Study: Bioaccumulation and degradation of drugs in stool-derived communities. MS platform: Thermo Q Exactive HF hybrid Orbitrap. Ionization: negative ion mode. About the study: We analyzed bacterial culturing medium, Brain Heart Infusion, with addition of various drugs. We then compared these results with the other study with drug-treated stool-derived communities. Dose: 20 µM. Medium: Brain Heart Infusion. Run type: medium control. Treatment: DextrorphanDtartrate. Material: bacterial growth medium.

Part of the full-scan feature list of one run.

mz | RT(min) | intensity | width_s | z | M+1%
551.215 | 1.90 | 4.5e5 | 3 | 1 | 28
519.210 | 1.90 | 3.7e5 | 3 | 1 | 25
375.152 | 1.90 | 3.2e5 | 5 | 1 | 20
338.100 | 1.90 | 1.9e5 | 3 | - | -
514.198 | 1.90 | 1.8e5 | 3 | - | -
566.226 | 1.90 | 1.3e5 | 2 | - | -
356.256 | 1.90 | 1.3e6 | 3 | 1 | 22
336.120 | 1.90 | 1.1e6 | 3 | 1 | 15
389.157 | 1.90 | 6.8e5 | 6 | 1 | 19
588.269 | 1.90 | 5.3e5 | 3 | - | -
518.226 | 1.90 | 5.1e5 | 3 | 1 | 25
209.049 | 1.90 | 4.0e5 | 3 | - | -
348.133 | 1.90 | 3.9e5 | 4 | 1 | 18
419.113 | 1.90 | 1.3e5 | 3 | - | -
540.268 | 1.91 | 1.4e6 | 3 | 1 | 29
231.044 | 1.91 | 8.1e5 | 11 | 1 | 16
271.145 | 1.91 | 4.6e5 | 2 | - | -
339.176 | 1.91 | 3.5e5 | 6 | - | -
397.209 | 1.91 | 3.3e5 | 8 | - | -
584.367 | 1.91 | 2.3e5 | 3 | 1 | 38
82.953 | 1.91 | 1.8e5 | 8 | - | -
267.010 | 1.91 | 1.7e5 | 13 | - | -
232.119 | 1.91 | 1.7e5 | 4 | - | -
323.106 | 1.91 | 1.3e5 | 5 | - | -
271.111 | 1.91 | 1.3e5 | 4 | - | -
331.022 | 1.91 | 1.3e5 | 17 | - | -
322.188 | 1.91 | 1.3e5 | 2 | - | -
363.029 | 1.91 | 1.2e5 | 16 | - | -
116.071 | 1.92 | 8.4e5 | 14 | - | -
361.162 | 1.92 | 6.7e5 | 5 | 1 | 17
427.137 | 1.92 | 5.7e5 | 2 | 1 | 23
61.987 | 1.92 | 5.1e5 | 5 | - | -
441.199 | 1.92 | 3.7e5 | 3 | - | -
132.056 | 1.92 | 3.5e5 | 3 | - | -
285.084 | 1.92 | 2.2e5 | 3 | - | -
214.022 | 1.92 | 1.7e5 | 3 | - | -
313.079 | 1.92 | 1.4e5 | 2 | - | -
602.253 | 1.92 | 1.3e5 | 7 | - | -
265.019 | 1.92 | 1.0e6 | 3 | - | -
152.023 | 1.92 | 7.1e5 | 3 | - | -
